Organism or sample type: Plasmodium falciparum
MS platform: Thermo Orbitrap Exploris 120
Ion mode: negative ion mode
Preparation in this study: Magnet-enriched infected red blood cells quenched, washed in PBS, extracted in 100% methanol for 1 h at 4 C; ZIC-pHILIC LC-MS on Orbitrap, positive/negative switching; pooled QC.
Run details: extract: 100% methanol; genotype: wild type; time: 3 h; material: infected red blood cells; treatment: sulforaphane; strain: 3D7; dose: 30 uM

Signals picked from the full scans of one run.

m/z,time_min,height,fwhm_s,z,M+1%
257.078,10.74,1.6e5,15,-,-
195.046,10.74,1.3e5,5,-,-
350.040,10.74,1.3e5,16,-,-
139.007,10.74,1.1e5,16,-,-
844.182,10.74,1.0e5,9,-,-
279.049,10.74,1.0e5,11,-,-
244.067,10.76,4.6e5,14,-,-
195.057,10.76,1.4e5,13,-,-
344.032,10.76,1.3e5,17,-,-
175.061,10.76,1.2e5,28,-,-
559.237,10.76,1.0e5,11,-,-
195.056,10.76,9.8e4,11,-,-
563.180,10.76,8.6e4,11,-,-
617.376,10.76,8.6e4,26,-,-
221.052,10.76,7.4e4,8,-,-
385.132,10.76,7.3e4,9,-,-
419.204,10.76,6.6e4,14,-,-
384.119,10.77,4.4e5,11,-,-
218.067,10.77,3.6e5,12,-,-
203.054,10.77,3.5e5,10,-,-
377.130,10.77,1.7e5,12,-,-
205.072,10.77,1.1e5,40,-,-
332.110,10.77,1.1e5,11,-,-
363.151,10.77,9.9e4,6,-,-
309.109,10.77,8.0e4,14,-,-
243.046,10.77,7.7e4,7,-,-
657.110,10.77,6.9e4,12,-,-
302.099,10.79,6.3e5,12,1,15
487.295,10.79,4.9e5,14,-,-
163.061,10.79,2.4e5,20,-,-
510.138,10.79,2.0e5,11,1,23
510.125,10.79,1.4e5,10,-,-
539.146,10.79,1.4e5,16,-,-
289.068,10.79,1.1e5,16,-,-
846.231,10.79,8.3e4,14,-,-
209.067,10.79,7.3e4,15,-,-
461.259,10.79,6.8e4,13,-,-
517.164,10.80,3.4e5,15,1,19
170.997,10.80,2.7e5,46,-,-
292.203,10.80,2.0e5,19,-,-
666.073,10.80,1.2e5,6,-,-
356.109,10.80,9.8e4,12,-,-
431.134,10.80,8.1e4,8,1,39
263.994,10.80,8.0e4,14,-,-
447.227,10.80,7.9e4,13,-,-
501.310,10.80,7.7e4,12,-,-
375.013,10.80,7.3e4,11,-,-
231.044,10.80,6.6e4,12,-,-
280.997,10.82,5.5e5,5,-,-
406.002,10.82,3.4e5,10,-,-
105.936,10.82,1.6e5,105,-,-
285.046,10.82,1.4e5,15,-,-
347.119,10.82,1.3e5,12,-,-
354.061,10.82,1.1e5,15,-,-
207.068,10.82,7.5e4,16,-,-
107.934,10.82,7.2e4,107,-,-
599.287,10.82,6.9e4,15,-,-
306.088,10.83,4.9e5,15,-,-
354.109,10.83,1.7e5,12,-,-
404.053,10.83,1.5e5,15,-,-
657.126,10.83,1.3e5,13,1,36
259.057,10.83,1.2e5,12,-,-
578.121,10.83,9.0e4,13,-,-
273.092,10.83,7.6e4,13,-,-
93.020,10.83,7.0e4,10,-,-
135.971,10.83,6.9e4,29,-,-
278.055,10.83,6.8e4,12,-,-
496.141,10.83,6.6e4,12,-,-
245.043,10.83,6.6e4,8,-,-
355.105,10.85,6.1e5,13,-,-
306.067,10.85,4.0e5,18,-,-
824.249,10.85,2.5e5,12,1,43
556.139,10.85,1.9e5,12,1,28
103.999,10.85,1.7e5,70,-,-
984.581,10.85,1.5e5,14,1,55
488.298,10.85,1.3e5,14,-,-
943.229,10.85,1.2e5,7,-,-
265.148,10.85,1.2e5,19,-,-
251.051,10.85,9.8e4,13,-,-
403.060,10.85,8.4e4,14,-,-
306.099,10.85,7.8e4,9,-,-
274.104,10.85,7.6e4,13,-,-
964.208,10.85,7.4e4,7,-,-
305.045,10.86,7.2e5,12,1,14
307.075,10.86,6.0e5,16,-,-
321.087,10.86,3.8e5,15,1,12
598.284,10.86,3.0e5,10,-,-
84.009,10.86,1.1e5,199,-,-
616.159,10.86,8.4e4,11,-,-
279.180,10.86,8.1e4,20,-,-
181.066,10.86,7.3e4,15,-,-
171.078,10.86,6.8e4,12,-,-
248.023,10.88,5.5e5,12,1,12
152.535,10.88,5.2e5,14,-,-
304.061,10.88,4.4e5,15,1,13
920.245,10.88,3.4e5,9,1,45
496.241,10.88,2.0e5,15,1,31
328.046,10.88,1.6e5,16,-,-
612.300,10.88,1.3e5,10,-,-
201.040,10.88,9.5e4,26,-,-
628.172,10.88,9.3e4,11,-,-
261.061,10.88,8.6e4,13,-,-
273.029,10.88,8.1e4,11,-,-
942.227,10.89,2.3e5,9,-,-
338.066,10.89,1.7e5,14,-,-
758.413,10.89,1.4e5,15,-,-
254.078,10.89,9.3e4,12,-,-
251.071,10.89,7.1e4,14,-,-
76.520,10.89,6.9e4,5,-,-
306.065,10.91,5.2e5,15,-,-
584.268,10.91,3.8e5,14,1,34
402.199,10.91,2.4e5,13,1,27
288.066,10.91,2.1e5,14,-,-
593.163,10.91,1.8e5,15,1,24
611.145,10.91,1.2e5,13,-,-
428.215,10.91,1.1e5,15,-,-
337.044,10.91,1.1e5,11,-,-
325.991,10.91,1.0e5,10,-,-
187.072,10.91,9.9e4,13,-,-
389.270,10.91,7.6e4,32,-,-
563.312,10.91,7.1e4,14,-,-
404.044,10.91,6.7e4,13,-,-
568.156,10.92,2.0e5,8,-,-
518.159,10.92,1.5e5,8,-,-
306.095,10.92,1.3e5,14,-,-
348.104,10.92,1.1e5,9,-,-
143.916,10.92,7.3e4,8,-,-
243.062,10.94,6.4e5,12,-,-
482.166,10.94,8.8e4,12,-,-
429.142,10.95,2.9e5,16,-,-
262.070,10.95,1.7e5,6,-,-
713.410,10.95,1.5e5,10,1,31
818.210,10.95,1.5e5,6,-,-
683.399,10.95,7.5e4,10,-,-
796.227,10.97,6.7e5,6,1,42
382.101,10.97,3.3e5,20,-,-
211.076,10.97,2.4e5,15,-,-
401.015,10.97,1.3e5,14,-,-
423.152,10.97,1.2e5,13,-,-
428.146,10.97,9.8e4,18,-,-
511.125,10.98,2.1e5,7,-,-
248.077,10.98,1.6e5,12,-,-
96.009,10.98,1.3e5,20,-,-
78.959,11.00,6.6e5,5,-,-
130.051,11.00,4.8e5,11,-,-
123.902,11.00,3.8e5,24,-,-
672.209,11.00,2.8e5,7,1,25
979.293,11.00,2.4e5,5,1,38
300.130,11.00,1.7e5,5,-,-
598.382,11.00,1.4e5,5,-,-
694.191,11.00,1.2e5,5,-,-
125.899,11.00,1.0e5,21,-,-
328.125,11.00,9.7e4,5,-,-
312.130,11.00,8.8e4,7,-,-
855.275,11.01,2.2e5,6,1,25
125.900,11.01,1.6e5,9,-,-
443.121,11.01,8.6e4,11,-,-
313.117,11.01,6.7e4,5,-,-
314.136,11.03,1.2e5,16,-,-
369.121,11.03,9.3e4,11,-,-
469.145,11.04,1.2e5,10,-,-
449.107,11.04,1.0e5,8,-,-
461.113,11.04,7.8e4,8,-,-
349.120,11.04,7.7e4,10,-,-
914.324,11.04,7.1e4,8,-,-
167.035,11.04,6.7e4,9,-,-
652.211,11.04,6.6e4,6,-,-
427.125,11.06,4.9e5,12,1,15
731.257,11.06,2.7e5,7,1,20
298.114,11.06,2.0e5,6,-,-
365.125,11.06,1.7e5,8,-,-
496.194,11.06,1.2e5,7,-,-
250.093,11.06,1.2e5,14,-,-
313.128,11.07,3.5e5,8,-,-
136.863,11.07,1.7e5,4,-,-
95.962,11.07,1.2e5,11,-,-
679.262,11.07,1.2e5,5,-,-
122.985,11.09,3.1e5,13,-,-
225.065,11.09,1.8e5,11,-,-
728.255,11.09,1.3e5,7,-,-
197.802,11.09,1.2e5,7,-,-
549.195,11.09,1.2e5,7,-,-
153.869,11.09,1.1e5,8,-,-
152.012,11.09,1.0e5,11,-,-
242.080,11.10,1.2e5,11,-,-
294.051,11.10,9.8e4,10,-,-
708.185,11.10,7.0e4,6,-,-
744.556,11.10,6.7e4,9,-,-
584.168,11.12,5.7e5,7,1,17
532.171,11.12,2.5e5,10,-,-
767.234,11.12,2.1e5,8,1,22
613.226,11.12,1.2e5,9,-,-
198.808,11.13,6.4e5,4,-,-
196.811,11.13,5.2e5,4,-,-
401.101,11.13,5.2e5,10,-,-
130.062,11.13,4.7e5,14,-,-
154.062,11.13,4.0e5,26,-,-
587.231,11.13,3.7e5,4,1,32
203.799,11.13,2.8e5,5,-,-
430.160,11.13,2.6e5,14,-,-
715.237,11.13,1.2e5,7,-,-
306.050,11.13,1.2e5,13,-,-
581.165,11.13,1.2e5,7,-,-
96.972,11.13,9.6e4,6,-,-
174.839,11.13,9.5e4,4,-,-
169.834,11.15,7.1e5,35,-,-
367.105,11.15,4.8e5,13,-,-
134.866,11.15,3.0e5,37,-,-
136.863,11.15,2.9e5,15,-,-
764.231,11.15,1.5e5,6,-,-
620.144,11.15,1.2e5,7,-,-
622.141,11.15,9.8e4,6,-,-
534.168,11.15,9.1e4,8,-,-
138.860,11.15,7.7e4,30,-,-
134.865,11.16,6.1e5,37,-,-
110.985,11.16,4.2e5,13,-,-
403.099,11.16,1.9e5,9,-,-
96.972,11.16,1.2e5,9,-,-
695.244,11.18,2.1e5,8,-,-
366.109,11.18,1.6e5,12,-,-
398.099,11.18,9.4e4,11,-,-
914.287,11.18,7.9e4,8,-,-
93.020,11.18,7.6e4,12,-,-
731.221,11.20,3.9e5,6,1,31
195.056,11.20,1.1e5,15,-,-
643.248,11.20,1.0e5,7,-,-
368.108,11.20,8.6e4,13,-,-
437.078,11.20,8.6e4,7,-,-
439.075,11.20,6.9e4,8,-,-
572.133,11.20,6.5e4,4,-,-
548.155,11.21,6.1e5,8,1,19
487.329,11.21,3.2e5,37,-,-
598.381,11.21,2.8e5,10,-,-
274.141,11.21,1.5e5,15,-,-
570.136,11.21,1.2e5,13,-,-
878.274,11.21,1.1e5,6,-,-
512.178,11.21,1.1e5,10,-,-
399.095,11.21,1.0e5,11,-,-
679.224,11.21,1.0e5,8,-,-
291.049,11.21,8.0e4,7,-,-
505.122,11.21,6.6e4,9,-,-
195.057,11.23,1.7e5,15,-,-
200.056,11.23,1.1e5,20,-,-
367.085,11.23,7.4e4,5,-,-
112.040,11.23,7.1e4,18,-,-
248.046,11.23,6.7e4,10,-,-
659.231,11.24,4.7e5,8,1,24
129.019,11.24,2.4e5,35,-,-
321.130,11.24,2.1e5,15,-,-
476.165,11.24,2.1e5,9,-,-
842.297,11.24,1.4e5,8,-,-
558.065,11.24,1.2e5,16,-,-
387.070,11.24,9.7e4,12,-,-
146.042,11.26,6.0e5,5,-,-
146.049,11.26,4.8e5,13,-,-
132.900,11.26,4.4e5,4,-,-
158.847,11.26,3.3e5,6,-,-
326.109,11.26,3.2e5,15,-,-
487.282,11.26,3.1e5,40,-,-
137.892,11.26,3.0e5,4,-,-
824.551,11.26,2.7e5,9,1,40
215.026,11.26,2.3e5,16,-,-
205.072,11.26,2.2e5,28,-,-
147.043,11.26,2.0e5,13,-,-
203.056,11.26,1.9e5,30,-,-
245.043,11.26,1.8e5,14,-,-
417.180,11.26,1.8e5,21,-,-
177.845,11.26,1.7e5,5,-,-
166.833,11.26,1.5e5,3,-,-
99.926,11.26,1.4e5,5,-,-
95.980,11.26,1.2e5,4,-,-
229.108,11.26,1.1e5,29,-,-
145.014,11.26,1.1e5,11,-,-
283.030,11.26,9.3e4,16,-,-
498.135,11.26,9.1e4,10,-,-
202.072,11.26,7.9e4,16,-,-
112.052,11.26,6.9e4,15,-,-
599.385,11.26,6.9e4,7,-,-
203.067,11.27,4.9e5,11,-,-
300.120,11.27,4.5e5,11,-,-
609.089,11.27,1.9e5,14,-,-
365.089,11.27,1.3e5,7,-,-
489.280,11.27,1.2e5,39,-,-
146.035,11.27,1.1e5,9,-,-
792.155,11.27,8.9e4,10,-,-
681.214,11.27,8.8e4,5,-,-
612.406,11.27,7.7e4,31,-,-
297.022,11.27,7.2e4,6,-,-
331.046,11.27,7.1e4,9,-,-
597.387,11.29,6.5e5,27,-,-
185.057,11.29,6.5e5,10,-,-
273.038,11.29,3.4e5,11,-,-
386.130,11.29,2.2e5,14,-,-
293.099,11.29,2.1e5,10,-,-
239.077,11.29,1.8e5,22,-,-
221.155,11.29,1.7e5,32,-,-
175.061,11.29,1.3e5,32,-,-
498.147,11.29,1.3e5,11,-,-
299.025,11.29,1.1e5,9,-,-
272.054,11.29,1.1e5,8,-,-
503.301,11.29,1.1e5,12,-,-
299.202,11.29,8.2e4,23,-,-
168.030,11.29,8.1e4,8,-,-
407.089,11.29,7.9e4,6,-,-
517.100,11.29,7.7e4,6,-,-
277.051,11.30,4.5e5,25,-,-
262.141,11.30,4.1e5,32,-,-
272.089,11.30,2.7e5,9,-,-
433.132,11.30,2.2e5,11,-,-
634.153,11.30,2.0e5,8,-,-
651.142,11.30,1.6e5,20,-,-
315.069,11.30,1.6e5,10,-,-
616.198,11.30,1.5e5,11,-,-
308.099,11.30,1.4e5,12,-,-
265.148,11.30,1.3e5,26,-,-
424.238,11.30,1.3e5,12,-,-
152.002,11.30,1.1e5,8,-,-
293.010,11.30,9.0e4,7,-,-
195.043,11.30,8.8e4,9,-,-
648.383,11.30,7.1e4,10,-,-
391.262,11.30,6.9e4,6,-,-
491.309,11.32,5.6e5,39,-,-
435.227,11.32,4.1e5,24,-,-
487.100,11.32,3.0e5,14,1,24
242.151,11.32,2.6e5,17,-,-
611.403,11.32,2.6e5,25,-,-
501.126,11.32,2.2e5,8,-,-
305.045,11.32,1.7e5,17,-,-
357.134,11.32,1.2e5,14,-,-
329.124,11.32,1.2e5,17,-,-
419.107,11.32,8.3e4,10,-,-
247.040,11.32,8.0e4,7,-,-
305.216,11.33,4.5e5,26,1,28
193.065,11.33,4.3e5,11,-,-
354.072,11.33,3.0e5,12,-,-
79.387,11.33,2.5e5,22,-,-
79.498,11.33,2.1e5,22,-,-
384.098,11.33,1.5e5,8,-,-
595.058,11.33,1.4e5,10,-,-
174.829,11.33,1.3e5,13,-,-
652.136,11.33,1.2e5,23,-,-
375.116,11.33,1.2e5,6,-,-
146.038,11.33,9.5e4,13,-,-
718.480,11.33,8.8e4,10,-,-
612.124,11.33,8.4e4,9,-,-
452.135,11.33,8.4e4,13,-,-
221.067,11.33,7.9e4,33,-,-
79.609,11.33,7.9e4,20,-,-
423.208,11.35,6.5e5,24,1,19
248.023,11.35,6.5e5,16,-,-
174.041,11.35,6.3e5,13,-,-
265.083,11.35,6.1e5,11,1,14
132.030,11.35,4.8e5,5,-,-
191.056,11.35,3.7e5,32,-,-
422.215,11.35,3.1e5,27,-,-
273.073,11.35,2.5e5,15,-,-
222.968,11.35,2.4e5,15,-,-
437.224,11.35,1.9e5,15,-,-
367.065,11.35,1.8e5,9,-,-
217.083,11.35,1.8e5,11,-,-
939.642,11.35,1.6e5,12,1,67
327.181,11.35,1.3e5,25,-,-
305.249,11.35,1.2e5,49,-,-
186.041,11.35,1.1e5,17,-,-
201.040,11.35,9.0e4,12,-,-
649.376,11.35,8.2e4,18,-,-
438.253,11.35,7.1e4,10,-,-
171.832,11.36,3.6e5,20,-,-
478.090,11.36,2.9e5,11,-,-
334.033,11.36,2.6e5,13,-,-
206.001,11.36,1.7e5,14,-,-
166.833,11.36,1.2e5,14,-,-
506.047,11.36,1.1e5,7,-,-
488.162,11.36,1.0e5,5,-,-
375.081,11.36,1.0e5,7,-,-
215.023,11.36,1.0e5,19,-,-
382.094,11.36,9.6e4,11,-,-
188.056,11.36,8.5e4,13,-,-
863.566,11.36,7.8e4,13,-,-
744.539,11.36,7.5e4,13,-,-
290.099,11.36,6.8e4,6,-,-
231.087,11.36,6.8e4,19,-,-
158.082,11.36,6.7e4,12,-,-
204.004,11.38,4.4e5,15,-,-
340.041,11.38,4.1e5,7,-,-
238.128,11.38,1.2e5,30,-,-
337.063,11.38,1.1e5,10,-,-
307.061,11.38,9.9e4,14,-,-
181.039,11.38,9.4e4,7,-,-
246.978,11.38,8.5e4,10,-,-
311.296,11.38,8.1e4,46,-,-
319.241,11.38,7.1e4,11,-,-
211.001,11.39,7.1e5,14,-,-
470.083,11.39,5.7e5,8,-,-
358.036,11.39,5.1e5,12,-,-
288.084,11.39,3.9e5,11,-,-
208.935,11.39,3.9e5,13,-,-
194.906,11.39,3.6e5,6,-,-
650.139,11.39,3.3e5,18,-,-
351.070,11.39,2.6e5,12,-,-
